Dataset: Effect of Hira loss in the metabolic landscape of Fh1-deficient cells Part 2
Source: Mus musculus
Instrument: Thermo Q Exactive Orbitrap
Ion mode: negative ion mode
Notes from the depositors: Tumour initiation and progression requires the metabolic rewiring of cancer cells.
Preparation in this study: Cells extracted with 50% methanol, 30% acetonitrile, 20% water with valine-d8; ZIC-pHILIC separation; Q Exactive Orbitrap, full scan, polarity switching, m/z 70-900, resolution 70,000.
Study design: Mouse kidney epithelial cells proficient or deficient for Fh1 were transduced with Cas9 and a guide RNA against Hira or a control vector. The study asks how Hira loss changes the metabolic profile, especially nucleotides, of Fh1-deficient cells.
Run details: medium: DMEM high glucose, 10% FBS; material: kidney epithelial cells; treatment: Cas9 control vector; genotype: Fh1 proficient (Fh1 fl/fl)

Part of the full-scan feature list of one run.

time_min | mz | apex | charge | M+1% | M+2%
17.90 | 590.816 | 1.9e6 | 1 | 16 | -
17.90 | 791.740 | 1.9e6 | - | - | -
17.90 | 844.724 | 1.7e6 | - | - | -
17.90 | 526.827 | 1.5e6 | - | - | -
17.90 | 643.797 | 1.3e6 | - | - | -
17.90 | 190.944 | 1.1e6 | - | - | -
17.92 | 228.932 | 1.6e8 | 1 | 3 | 2
17.92 | 162.960 | 1.4e8 | 1 | 1 | 1
17.92 | 400.868 | 1.2e8 | 1 | 5 | 2
17.92 | 294.904 | 1.0e8 | 1 | 3 | 2
17.92 | 188.939 | 8.1e7 | - | - | -
17.92 | 100.986 | 7.0e7 | 1 | 1 | 1
17.92 | 166.957 | 5.3e7 | - | - | -
17.92 | 122.968 | 4.9e7 | - | - | -
17.92 | 440.861 | 3.8e7 | 1 | 5 | 3
17.92 | 612.797 | 2.9e7 | 1 | 8 | 3
17.92 | 824.727 | 1.7e7 | 1 | 10 | 6
17.92 | 546.825 | 1.4e7 | 1 | 6 | 4
17.92 | 80.012 | 9.2e6 | - | - | -
17.92 | 718.762 | 9.2e6 | 1 | 9 | 4
17.92 | 277.925 | 6.0e6 | - | - | -
17.92 | 665.779 | 5.6e6 | 1 | 14 | -
17.92 | 270.943 | 3.7e6 | 1 | 8 | -
17.92 | 343.897 | 3.3e6 | - | - | -
17.92 | 652.790 | 3.3e6 | 1 | 18 | 66
17.92 | 685.774 | 3.2e6 | 1 | 20 | -
17.92 | 256.927 | 2.7e6 | - | - | -
17.92 | 356.905 | 2.7e6 | - | - | -
17.92 | 453.851 | 2.7e6 | - | - | -
17.92 | 416.900 | 2.6e6 | - | - | -
17.92 | 482.871 | 1.7e6 | - | - | -
17.92 | 802.744 | 1.6e6 | - | - | -
17.92 | 246.943 | 1.5e6 | - | - | -
17.92 | 877.709 | 1.1e6 | - | - | -
17.92 | 613.299 | 1.1e6 | - | - | -
17.94 | 171.960 | 6.1e6 | - | - | -
17.94 | 202.953 | 3.8e6 | - | - | -
17.94 | 204.971 | 3.5e6 | - | - | -
17.94 | 738.758 | 3.4e6 | - | - | -
17.94 | 310.935 | 3.0e6 | - | - | -
17.94 | 368.384 | 2.7e6 | 2 | 65 | -
17.94 | 376.907 | 2.6e6 | 1 | 5 | -
17.94 | 449.861 | 1.4e6 | - | - | -
17.94 | 758.752 | 1.3e6 | 1 | 25 | 72
17.94 | 237.932 | 1.3e6 | - | - | -
17.98 | 189.943 | 1.8e6 | - | - | -
18.07 | 408.855 | 2.5e6 | 1 | 13 | -
18.07 | 355.873 | 2.2e6 | 1 | 11 | -
18.07 | 375.870 | 2.0e6 | - | - | -
18.07 | 628.772 | 2.0e6 | - | - | -
18.07 | 562.799 | 1.7e6 | - | - | -
18.07 | 840.701 | 1.2e6 | - | - | -
18.09 | 416.843 | 1.1e7 | 1 | 4 | 5
18.09 | 350.871 | 1.0e7 | 1 | 4 | 6
18.09 | 456.835 | 3.6e6 | 1 | 6 | 8
18.09 | 522.807 | 2.9e6 | 1 | 8 | -
18.09 | 500.825 | 1.6e6 | - | - | -
18.11 | 244.906 | 2.2e7 | 1 | 2 | 7
18.11 | 310.878 | 1.5e7 | 1 | 3 | 6
18.11 | 288.896 | 2.8e6 | - | - | -
18.11 | 472.809 | 2.0e6 | - | - | -
18.11 | 538.781 | 1.9e6 | - | - | -
18.11 | 72.970 | 1.5e6 | - | - | -
18.11 | 516.799 | 1.1e6 | - | - | -
18.13 | 204.913 | 2.9e7 | 1 | 2 | 7
18.13 | 178.934 | 1.1e7 | 1 | 1 | 7
18.13 | 366.844 | 5.2e6 | 1 | 4 | 13
18.13 | 432.816 | 5.0e6 | 1 | 5 | 14
18.13 | 554.755 | 1.2e6 | - | - | -
18.15 | 182.931 | 1.6e7 | 1 | 2 | 6
18.15 | 260.880 | 1.5e7 | 1 | 3 | 13
18.15 | 138.942 | 1.0e7 | 1 | 1 | 6
18.15 | 326.852 | 9.1e6 | 1 | 3 | 14
18.15 | 200.942 | 3.6e6 | - | - | -
18.15 | 304.870 | 2.9e6 | - | - | -
18.15 | 448.790 | 2.9e6 | 1 | 8 | 23
18.17 | 342.826 | 6.9e6 | 1 | 4 | 20
18.17 | 382.819 | 3.3e6 | - | - | -
18.17 | 464.764 | 2.3e6 | 1 | 7 | 30
18.17 | 404.826 | 1.3e6 | - | - | -
18.19 | 220.887 | 2.8e7 | 1 | 2 | 15
18.19 | 276.854 | 7.8e6 | 1 | 3 | 21
18.19 | 95.986 | 7.6e6 | - | - | -
18.19 | 320.844 | 4.6e6 | 1 | 4 | 19
18.19 | 398.792 | 2.0e6 | 1 | 5 | 34
18.19 | 194.908 | 1.9e6 | - | - | -
18.19 | 282.888 | 1.5e6 | - | - | -
18.19 | 442.782 | 1.2e6 | - | - | -
18.21 | 116.960 | 3.0e7 | 1 | 1 | 7
18.21 | 160.949 | 1.7e7 | 1 | 2 | 7
18.21 | 236.861 | 1.4e7 | 1 | 2 | 21
18.21 | 139.976 | 1.3e7 | - | - | -
18.21 | 198.905 | 9.6e6 | 1 | 2 | 14
18.21 | 72.970 | 4.5e6 | - | - | -
18.21 | 358.800 | 3.5e6 | 1 | 4 | 29
18.21 | 420.801 | 1.7e6 | - | - | -
18.21 | 480.738 | 1.4e6 | 1 | 6 | 41
18.21 | 216.916 | 1.3e6 | - | - | -
18.21 | 260.906 | 1.2e6 | - | - | -
18.24 | 154.915 | 3.5e6 | - | - | -
18.24 | 336.818 | 2.9e6 | 1 | 4 | 28
18.24 | 292.828 | 1.9e6 | - | - | -
18.24 | 298.862 | 1.4e6 | - | - | -
18.30 | 101.061 | 7.1e6 | - | - | -
18.38 | 91.022 | 2.3e6 | - | - | -
18.57 | 101.061 | 6.3e6 | - | - | -
18.70 | 101.061 | 6.6e6 | - | - | -
18.70 | 91.022 | 2.2e6 | - | - | -
18.77 | 96.970 | 1.1e6 | - | - | -
18.90 | 101.061 | 6.5e6 | - | - | -
19.02 | 162.960 | 2.2e6 | - | - | -
19.02 | 228.932 | 1.8e6 | 1 | 2 | -
19.02 | 93.035 | 1.4e6 | - | - | -
19.02 | 188.939 | 1.1e6 | - | - | -
19.09 | 115.077 | 2.3e6 | - | - | -
19.11 | 91.022 | 2.2e6 | - | - | -
19.11 | 93.035 | 1.5e6 | - | - | -
19.13 | 101.061 | 6.5e6 | - | - | -
19.39 | 101.061 | 6.5e6 | - | - | -
19.45 | 96.970 | 1.1e6 | - | - | -
19.52 | 101.061 | 6.6e6 | - | - | -
19.67 | 96.970 | 1.1e6 | - | - | -
19.99 | 96.970 | 1.1e6 | - | - | -
20.01 | 101.061 | 6.5e6 | - | - | -
20.01 | 100.986 | 1.6e6 | - | - | -
20.29 | 101.061 | 6.7e6 | - | - | -
20.33 | 91.022 | 2.3e6 | - | - | -
20.67 | 94.993 | 1.2e6 | - | - | -
20.69 | 169.098 | 1.7e6 | 1 | 9 | -
20.88 | 91.022 | 2.3e6 | - | - | -
20.95 | 166.054 | 2.1e6 | - | - | -
21.05 | 101.061 | 6.7e6 | - | - | -
21.27 | 115.077 | 2.4e6 | - | - | -
21.35 | 166.054 | 2.5e6 | - | - | -
21.58 | 101.061 | 6.9e6 | - | - | -
21.71 | 166.054 | 2.6e6 | - | - | -
21.84 | 101.061 | 7.1e6 | 1 | 6 | -
21.86 | 91.022 | 2.4e6 | - | - | -
21.95 | 101.061 | 7.0e6 | - | - | -
22.06 | 166.054 | 2.8e6 | - | - | -
22.10 | 157.123 | 2.3e6 | - | - | -
22.23 | 93.035 | 1.6e6 | - | - | -
22.25 | 101.061 | 7.1e6 | - | - | -
22.37 | 91.022 | 2.3e6 | - | - | -
22.65 | 101.061 | 7.4e6 | 1 | 6 | -
22.65 | 115.077 | 2.5e6 | - | - | -
22.76 | 91.022 | 2.4e6 | - | - | -
22.82 | 166.054 | 3.0e6 | - | - | -
23.06 | 93.035 | 1.8e6 | - | - | -
23.08 | 91.022 | 2.5e6 | - | - | -
23.10 | 101.061 | 7.4e6 | 1 | 6 | -
23.25 | 157.123 | 2.4e6 | - | - | -
23.38 | 91.022 | 2.4e6 | - | - | -
23.46 | 166.054 | 3.2e6 | - | - | -
23.63 | 157.123 | 2.4e6 | - | - | -
23.65 | 91.022 | 2.4e6 | - | - | -
23.80 | 101.061 | 7.3e6 | - | - | -
23.99 | 91.022 | 2.4e6 | - | - | -
24.01 | 101.061 | 7.1e6 | - | - | -
24.06 | 101.061 | 7.7e6 | 1 | 5 | -
24.14 | 91.022 | 2.4e6 | - | - | -
24.42 | 91.022 | 2.4e6 | - | - | -
24.59 | 91.022 | 2.3e6 | - | - | -
24.61 | 115.077 | 2.7e6 | - | - | -
24.72 | 101.061 | 7.6e6 | - | - | -
24.74 | 91.022 | 2.6e6 | - | - | -
24.80 | 101.061 | 7.6e6 | - | - | -
